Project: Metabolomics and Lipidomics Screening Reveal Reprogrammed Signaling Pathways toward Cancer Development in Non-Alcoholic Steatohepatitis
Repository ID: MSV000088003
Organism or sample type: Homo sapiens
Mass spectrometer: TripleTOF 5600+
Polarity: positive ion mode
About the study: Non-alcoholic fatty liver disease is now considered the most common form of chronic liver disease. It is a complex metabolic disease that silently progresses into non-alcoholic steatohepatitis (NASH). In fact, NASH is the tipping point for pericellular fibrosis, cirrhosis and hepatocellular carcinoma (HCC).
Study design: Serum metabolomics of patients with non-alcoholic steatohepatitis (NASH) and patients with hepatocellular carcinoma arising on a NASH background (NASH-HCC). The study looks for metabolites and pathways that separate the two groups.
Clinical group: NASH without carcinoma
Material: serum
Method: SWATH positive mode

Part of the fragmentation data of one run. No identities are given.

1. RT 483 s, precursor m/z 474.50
221.0822	40
341.0169	100
342.0196	42
369.1236	43
429.0832	66
445.1188	94
445.2516	73
446.1200	48
447.1174	32
459.2754	63

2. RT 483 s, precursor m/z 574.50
543.2976	54
544.3105	16
558.2756	16
558.8066	22
559.7902	20
560.3248	100
561.3191	22
565.2464	19
565.2828	43
566.2833	31

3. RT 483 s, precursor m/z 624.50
445.2520	36
574.2985	41
603.7905	100
604.2923	75
604.7958	44
610.1797	34
611.1804	25
614.7854	45
615.2874	62
622.7697	37

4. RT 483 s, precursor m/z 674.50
445.2520	35
574.2905	35
645.3290	100
646.3301	26
647.3431	20
651.2785	31
651.7761	19
652.2650	23
652.8174	24
653.3087	27

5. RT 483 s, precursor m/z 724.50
389.1319	20
445.2556	45
561.1787	20
574.2964	53
575.2980	16
632.3070	15
645.3339	100
646.3370	37
690.2360	14
708.2509	24

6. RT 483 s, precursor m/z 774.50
752.3105	62
752.8105	100
753.3123	34
753.8172	15
763.3032	20
763.8034	15
768.8505	19
769.3530	16
771.3605	37
772.3611	16

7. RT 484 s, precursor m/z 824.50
645.3331	14
758.4155	9
759.8431	10
808.8328	91
809.3342	100
809.8351	46
810.3378	24
819.8257	26
820.3286	22
820.8249	12

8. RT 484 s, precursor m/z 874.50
850.7982	52
856.9522	48
857.7896	64
858.7859	49
861.2921	60
864.9504	65
865.4416	80
866.4844	100
866.9844	95
867.4760	77

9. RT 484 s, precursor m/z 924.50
861.4031	35
905.4951	52
908.4587	41
908.9635	45
909.4645	43
910.0051	100
910.4941	96
910.9807	43
911.5273	23
922.0032	29

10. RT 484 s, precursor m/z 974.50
733.3351	31
733.8322	30
951.4009	100
951.9792	74
952.4730	97
952.9868	55
953.5150	79
954.0262	73
954.5193	60
963.4816	38

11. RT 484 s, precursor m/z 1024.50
744.3293	5
808.8401	7
809.3283	6
1011.1505	5
1012.0110	10
1012.5028	9
1013.0304	8
1020.5203	100
1021.5109	56
1022.5270	26

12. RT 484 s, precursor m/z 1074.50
804.2613	55
1014.5105	52
1051.0294	53
1057.1182	60
1058.4531	100
1059.4681	87
1060.5416	53
1063.0159	50
1067.9406	73
1069.1039	53

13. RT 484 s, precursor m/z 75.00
53.0028	10
55.0528	8
56.0485	5
59.0494	100
60.0446	4
61.0290	15
61.0402	4
62.0206	5
69.0433	18
72.0810	10

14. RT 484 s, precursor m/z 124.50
55.0525	13
58.0640	52
59.0478	34
59.0722	24
65.0370	17
70.0656	20
91.0533	16
118.0846	100
119.0863	12
121.0277	14

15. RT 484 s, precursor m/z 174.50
70.0652	31
93.0622	31
117.0641	33
118.0881	33
130.0744	37
135.0423	41
149.0235	89
162.1119	100
163.0368	35
163.1164	38

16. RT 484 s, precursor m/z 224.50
119.0858	24
125.0604	28
129.0717	27
149.0237	100
159.0661	37
165.0575	37
188.0675	28
205.1612	65
217.1126	24
220.1812	36

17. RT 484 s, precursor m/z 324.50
112.8953	60
133.0842	55
199.1680	52
207.0340	53
289.1173	65
301.1394	100
307.1694	58
310.1362	52
314.1343	74
319.1204	53

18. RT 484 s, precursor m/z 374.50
149.0221	100
267.0011	72
355.0678	99
356.0704	50
357.0635	44
363.1405	43
365.1506	54
369.1460	63
371.0975	69
371.2216	68

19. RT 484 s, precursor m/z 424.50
149.0229	42
207.0324	66
221.0851	92
295.1031	100
407.1084	44
409.1784	68
413.2637	53
414.1344	75
415.2550	60
416.2509	45

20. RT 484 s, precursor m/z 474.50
221.0849	48
281.0511	40
341.0164	100
342.0168	38
369.1199	45
429.0878	66
445.1210	100
445.2530	52
446.1200	49
459.2760	67

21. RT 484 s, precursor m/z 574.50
543.2990	79
544.3045	25
557.2888	16
558.8062	35
559.3101	45
559.7859	21
560.3200	100
561.3295	31
565.2831	85
566.2797	22

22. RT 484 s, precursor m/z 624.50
431.1537	20
445.2522	31
574.2894	45
603.7891	100
604.2900	82
604.7938	37
610.1820	25
614.7802	56
615.2821	57
622.7679	40

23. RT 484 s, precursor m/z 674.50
429.0922	15
445.2512	31
574.2870	31
645.3279	100
646.3394	37
651.2878	34
651.7829	14
652.8173	29
653.3043	17
654.7817	16

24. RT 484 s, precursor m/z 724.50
242.0789	13
389.1320	22
445.2532	47
561.1809	13
574.2947	51
575.3018	17
645.3326	100
646.3386	40
690.2386	16
708.2502	23

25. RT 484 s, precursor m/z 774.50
752.3118	100
752.8122	96
753.3122	71
755.3168	23
763.3022	30
763.8036	25
768.8544	30
769.3529	25
771.3694	63
772.3730	28

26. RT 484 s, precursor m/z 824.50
445.2472	9
645.3293	14
759.8408	9
808.8317	100
809.3323	86
809.8335	43
810.3328	20
819.8248	20
820.3235	19
820.8189	11

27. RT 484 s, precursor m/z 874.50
850.7969	62
856.9678	72
858.2835	64
858.7849	64
864.9541	84
865.4653	61
865.7812	77
866.4818	85
866.9946	100
869.2646	66

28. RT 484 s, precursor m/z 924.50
901.4813	49
905.4832	33
906.4756	47
908.4568	42
908.9750	52
909.4543	35
910.0010	100
910.5090	76
911.0062	48
920.1524	35

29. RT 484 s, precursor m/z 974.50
951.4081	100
951.9842	59
952.4247	75
952.4883	59
952.9855	55
953.4291	39
953.5163	93
954.0271	76
954.5173	43
960.8673	38

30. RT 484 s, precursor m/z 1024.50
808.8384	7
1003.6064	5
1008.4318	8
1012.0060	10
1012.5188	13
1013.0031	9
1013.5017	5
1020.5133	100
1021.5155	64
1022.5071	26

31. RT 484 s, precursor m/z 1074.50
809.3264	100
812.7294	60
870.2822	58
1018.0355	63
1048.5859	64
1052.6691	64
1054.7045	64
1058.5272	86
1060.4819	78
1063.4045	64

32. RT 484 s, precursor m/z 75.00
51.0215	4
53.0022	7
55.0537	11
58.0294	6
58.0616	6
59.0512	100
61.0363	14
65.0388	5
69.0449	11
72.0840	6

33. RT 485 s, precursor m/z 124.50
58.0639	52
59.0482	25
59.0721	21
65.0374	18
70.0635	15
73.0638	10
114.0892	11
118.0854	100
121.0290	11
122.0964	12

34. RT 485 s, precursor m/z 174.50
70.0642	31
84.9576	28
105.0675	24
107.0490	27
135.0424	43
135.0774	24
149.0219	73
160.0986	30
162.1107	100
163.1208	40

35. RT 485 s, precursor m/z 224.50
93.0698	39
125.0613	34
149.0248	100
159.0672	60
166.0625	32
205.1578	80
210.1113	49
217.1054	35
217.1665	34
220.1845	34

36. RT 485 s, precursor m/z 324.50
133.0814	50
199.1689	44
301.1378	100
303.1268	55
311.2125	68
314.1427	62
317.1162	58
318.1096	42
320.0053	52
321.1312	50

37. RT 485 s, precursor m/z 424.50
147.0665	41
185.1180	26
207.0342	52
221.0855	100
281.0641	27
295.1071	78
405.2114	32
409.1847	72
410.1163	31
415.2541	51

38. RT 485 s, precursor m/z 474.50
147.0644	44
207.0297	40
221.0809	51
341.0162	100
342.0167	33
429.0915	43
445.1186	90
445.2547	42
453.1990	33
459.2782	47

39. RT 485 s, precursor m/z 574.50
543.2969	65
544.3035	15
557.2820	18
558.8135	29
559.3141	20
560.3245	79
561.3290	38
565.2787	100
567.2981	15
571.2808	23

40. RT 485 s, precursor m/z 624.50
445.2532	36
574.2982	41
603.7919	100
604.2960	82
604.7939	35
606.2894	20
610.1824	27
614.7850	52
615.2873	52
622.7672	35

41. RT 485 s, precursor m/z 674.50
445.2498	44
574.2924	30
645.3307	100
646.3333	31
651.2873	56
652.2960	41
652.8123	23
653.3213	25
654.3042	23
662.2832	21

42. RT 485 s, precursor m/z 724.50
389.1319	23
445.2531	44
561.1826	18
574.2958	50
575.3011	19
632.2989	16
645.3331	100
646.3359	43
690.2357	15
708.2480	24

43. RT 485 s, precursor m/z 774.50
752.3116	100
752.8136	74
753.3139	43
753.8184	21
755.3184	23
763.3017	30
763.8050	23
768.8516	29
769.3531	23
771.3649	47

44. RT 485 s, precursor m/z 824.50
445.2511	8
645.3311	13
758.4151	8
808.8325	100
809.3337	88
809.8352	43
810.3320	20
819.8260	26
820.3242	22
820.8262	12

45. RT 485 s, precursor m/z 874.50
856.9682	64
857.7883	72
860.7799	60
863.2397	82
864.9473	63
865.4617	72
865.9746	64
866.4849	60
866.9947	100
867.4767	94

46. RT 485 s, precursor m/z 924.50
900.9752	38
905.4897	100
908.4736	67
908.9816	47
909.4699	45
909.9989	84
910.4974	82
911.0116	49
911.5023	38
915.4998	36

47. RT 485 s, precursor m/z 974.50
951.3980	75
951.9882	50
952.4764	91
952.9906	44
953.5124	100
954.0163	77
954.5313	40
955.0221	29
960.3931	24
961.1960	22

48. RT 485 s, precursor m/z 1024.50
744.3287	5
808.8484	7
1009.4509	7
1012.0112	12
1012.5019	10
1013.9896	5
1019.5667	8
1020.5159	100
1021.5161	38
1022.5309	18

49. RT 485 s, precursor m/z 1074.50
808.8373	44
1025.1189	41
1051.9911	57
1052.2947	73
1052.5499	68
1059.4431	73
1063.9891	47
1066.3768	42
1071.5242	42
1072.4542	100

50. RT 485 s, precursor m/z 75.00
50.0145	3
53.0022	8
53.0368	4
58.0289	5
59.0508	100
60.0447	10
60.0797	4
61.0369	14
69.0436	20
70.0614	7

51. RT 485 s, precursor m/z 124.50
58.0648	57
59.0478	31
59.0717	21
65.0377	13
70.0651	23
72.0794	16
79.0536	12
84.0429	11
118.0851	100
119.0877	14

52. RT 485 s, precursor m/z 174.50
70.0662	46
84.9604	60
91.0543	43
93.0637	47
105.0718	59
107.0504	58
117.0623	47
135.0464	65
149.0238	92
162.1137	100

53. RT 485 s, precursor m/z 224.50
77.0386	29
93.0719	30
149.0230	74
159.0657	66
165.0554	51
205.1574	100
206.1597	30
210.1095	42
217.1092	38
220.1805	37

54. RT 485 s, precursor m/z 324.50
173.1078	42
197.9230	55
199.1667	38
283.1825	54
301.1429	100
305.1575	54
306.1421	46
314.1379	97
317.1185	89
317.1521	38

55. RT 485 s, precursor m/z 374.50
149.0233	100
267.0024	60
355.0701	95
355.2320	74
356.0674	52
357.0709	38
361.1470	64
365.1639	31
369.1612	70
371.1007	40

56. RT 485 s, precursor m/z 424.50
149.0251	87
221.0844	80
295.1027	79
341.0243	48
407.1914	54
409.1850	100
411.1727	51
412.2253	62
413.2671	78
415.2623	72

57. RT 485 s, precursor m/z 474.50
341.0188	62
369.1226	46
429.0915	51
430.0883	35
445.1194	85
445.2533	100
446.1205	51
451.1910	44
459.2795	88
460.2737	35

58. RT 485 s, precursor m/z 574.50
543.2999	71
544.3032	17
557.2751	21
558.8094	46
559.3115	34
559.7854	19
560.3251	100
561.3288	22
565.2775	64
566.2850	14

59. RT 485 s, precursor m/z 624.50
355.0706	21
445.2515	33
574.2948	40
603.7912	100
604.2920	78
604.7933	30
610.1842	27
614.7874	47
615.2866	40
622.7712	30

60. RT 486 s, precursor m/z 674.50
376.1918	30
429.0892	22
445.2542	28
574.2961	39
576.2515	31
645.3273	100
646.3347	33
651.2895	89
652.3080	43
653.3082	45

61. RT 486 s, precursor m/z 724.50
389.1285	21
445.2519	50
561.1784	21
574.2967	49
575.2923	18
632.3009	17
645.3307	100
646.3361	43
690.2310	16
708.2467	29

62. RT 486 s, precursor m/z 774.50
752.3126	66
752.8135	100
753.3140	29
753.8159	15
755.3181	16
763.3029	22
763.8067	18
768.8519	18
769.3523	16
771.3691	32

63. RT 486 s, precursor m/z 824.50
574.2939	10
645.3290	15
760.3450	10
808.8358	100
809.3375	100
809.8361	49
810.3398	25
819.8281	24
820.3312	24
820.8278	12

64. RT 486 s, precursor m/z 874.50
856.9876	50
857.4649	48
857.7908	63
858.2925	35
859.3610	39
865.4603	45
866.4882	100
866.9837	59
867.5013	49
871.7664	36

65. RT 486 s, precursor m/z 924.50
808.8268	59
861.4038	41
900.9673	50
905.4788	82
906.3074	49
908.9781	40
910.0120	100
910.5089	98
911.0084	55
922.0281	51

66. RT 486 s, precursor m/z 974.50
951.4189	62
951.9827	60
952.4118	36
952.4811	63
952.9921	33
953.5048	100
954.0248	43
954.5095	50
964.4219	37
972.4902	35

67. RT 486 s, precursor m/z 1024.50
1001.9249	8
1008.4127	8
1012.0062	10
1012.5184	11
1013.0223	7
1013.9830	6
1015.2365	10
1020.5051	100
1021.5123	59
1022.5061	22

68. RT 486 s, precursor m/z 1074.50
1052.4272	52
1053.2844	70
1057.2582	55
1059.0278	67
1059.4784	100
1060.6121	45
1062.4755	50
1065.5204	45
1067.0514	50
1072.3445	45

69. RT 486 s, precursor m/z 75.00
53.0025	6
53.0397	6
56.0494	11
58.8784	7
59.0520	100
60.0505	3
61.0392	11
69.0008	5
69.0449	24
70.0660	4

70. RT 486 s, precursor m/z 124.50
58.0654	56
59.0502	21
59.0731	33
65.0397	21
70.0651	19
72.0819	13
73.0646	15
93.0449	14
118.0877	100
121.0319	25

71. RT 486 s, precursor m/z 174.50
84.9581	29
105.0709	26
125.0957	29
135.0457	55
149.0257	69
157.0967	23
158.0941	26
159.0875	26
162.1119	100
163.0405	23

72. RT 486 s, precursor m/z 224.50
149.0226	65
158.0279	22
159.0667	32
165.0539	33
203.0533	32
205.1575	100
217.1057	32
219.1700	37
220.1830	54
222.1123	28

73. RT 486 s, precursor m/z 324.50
197.9254	33
199.1727	38
225.0228	39
293.1924	41
301.1398	78
302.1391	55
303.1376	36
305.1192	41
311.2048	100
321.1383	41

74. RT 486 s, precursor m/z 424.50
147.0633	47
207.0321	70
221.0859	61
295.1039	78
341.0207	68
385.1565	71
403.1693	49
405.1755	60
409.1812	100
415.2623	73

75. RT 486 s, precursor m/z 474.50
147.0670	36
221.0855	42
341.0167	100
342.0209	51
369.1233	52
429.0867	75
445.1212	99
445.2562	40
446.1199	44
459.2763	52

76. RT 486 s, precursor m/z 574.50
543.3016	91
544.3049	36
557.2805	22
558.2616	21
558.8112	63
559.3099	40
560.3264	100
561.3500	33
565.2832	67
566.2863	26

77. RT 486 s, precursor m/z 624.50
355.0711	19
445.2554	33
574.2936	35
603.7941	100
604.2955	69
604.7941	34
610.1821	30
614.7856	57
615.2866	46
622.7714	38

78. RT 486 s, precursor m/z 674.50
445.2565	27
574.2928	41
576.2569	26
645.3290	71
646.3276	30
651.2913	100
652.2951	39
652.8123	27
653.3177	46
659.3296	38

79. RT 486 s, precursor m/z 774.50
752.3152	100
752.8147	94
753.3154	48
753.8151	22
763.3064	29
763.8073	22
768.8518	24
769.3557	21
771.3680	44
772.3664	22

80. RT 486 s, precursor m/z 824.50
574.2961	10
645.3365	17
758.4155	11
760.3483	10
808.8361	100
809.3364	95
809.8377	49
810.3419	20
819.8260	28
820.3279	24

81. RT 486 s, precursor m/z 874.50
809.8246	61
854.3287	63
857.7769	68
859.3531	67
860.8015	53
861.2967	57
865.4628	53
866.4730	100
866.9883	90
872.3975	79

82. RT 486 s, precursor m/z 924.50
900.9726	45
905.4752	52
908.4767	55
908.9695	83
909.4499	36
910.0026	57
910.5112	100
911.0124	54
911.4947	35
920.4031	36

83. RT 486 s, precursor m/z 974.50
951.4022	78
951.9739	41
952.4505	100
952.9741	76
953.5088	79
954.0102	89
954.5215	36
955.0268	34
965.5361	32
974.4926	33

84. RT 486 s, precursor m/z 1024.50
1001.1792	9
1005.5894	8
1007.4770	12
1007.8271	8
1012.0057	13
1012.5214	16
1012.9741	9
1020.5082	100
1021.5072	60
1022.5218	32

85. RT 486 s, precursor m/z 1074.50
1052.0089	57
1052.5146	100
1053.4099	41
1054.1674	61
1058.4452	37
1059.4850	52
1060.3367	46
1062.5608	42
1064.3153	42
1065.4601	70

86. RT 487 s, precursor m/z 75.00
53.0006	14
55.0518	4
59.0499	100
60.0450	10
60.0766	9
61.0354	14
65.0381	4
69.0439	20
70.0645	7
72.0416	6

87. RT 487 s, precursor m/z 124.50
58.0652	61
59.0500	32
59.0730	23
65.0391	14
70.0653	21
72.0819	10
73.0657	9
118.0877	100
119.0877	19
121.0257	10

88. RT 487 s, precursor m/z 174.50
70.0682	35
77.0372	39
103.0443	39
115.0555	39
131.0880	35
133.0660	36
135.0442	64
149.0234	89
162.1110	100
170.1017	37

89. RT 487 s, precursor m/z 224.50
91.0541	23
93.0681	33
143.0735	21
145.0988	22
149.0219	100
159.0653	36
165.0532	34
205.1597	75
210.1108	24
220.1786	42

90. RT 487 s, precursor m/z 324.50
112.8955	55
133.0869	64
197.9284	50
251.0029	49
301.1395	100
303.1305	64
306.2234	51
307.1692	64
311.2068	70
314.1285	48

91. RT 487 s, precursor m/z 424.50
149.0217	46
185.1133	49
207.0314	77
221.0845	93
295.0999	100
407.1704	62
409.1881	61
410.1339	57
415.2571	54
416.2436	64

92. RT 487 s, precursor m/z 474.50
221.0864	31
341.0175	67
369.1218	30
429.0890	59
445.1200	100
445.2521	46
446.1248	28
447.1153	27
459.2778	43
460.2782	26

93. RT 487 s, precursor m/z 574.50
543.3029	74
551.3157	25
555.2396	35
558.8119	57
559.3141	37
559.8106	28
560.3195	100
561.3296	42
565.2864	70
566.2988	30

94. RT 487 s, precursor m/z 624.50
355.0692	34
445.2508	39
574.2923	59
603.7893	85
604.2939	100
610.1820	42
611.1782	26
614.7830	67
615.2852	66
622.7701	27

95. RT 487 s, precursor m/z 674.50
445.2546	45
447.2230	40
574.3011	50
576.2646	37
645.3336	89
646.3393	36
651.2968	100
652.2913	40
659.3285	57
661.3559	40

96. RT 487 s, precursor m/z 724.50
242.0778	13
389.1320	19
445.2519	45
561.1755	17
574.2957	47
575.2928	17
632.3042	17
645.3321	100
646.3370	37
708.2490	28

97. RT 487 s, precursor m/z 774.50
752.3105	100
752.8104	88
753.3141	50
753.8072	19
755.3165	19
763.3038	27
763.8058	23
768.8514	30
769.3540	25
771.3646	42

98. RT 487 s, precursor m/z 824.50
445.2502	10
645.3290	14
758.4090	10
808.8363	100
809.3368	96
809.8415	46
810.3405	24
819.8261	28
820.3312	23
820.8209	11

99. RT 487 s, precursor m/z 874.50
834.2264	46
853.2930	45
856.9512	45
857.7847	70
859.3416	65
860.7928	47
864.9491	74
865.7515	47
866.4882	100
866.9897	82

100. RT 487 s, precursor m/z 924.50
860.9052	45
905.4739	71
906.2377	38
906.5152	41
907.2756	50
908.4682	38
910.0063	100
910.4998	97
919.1551	54
921.4987	44
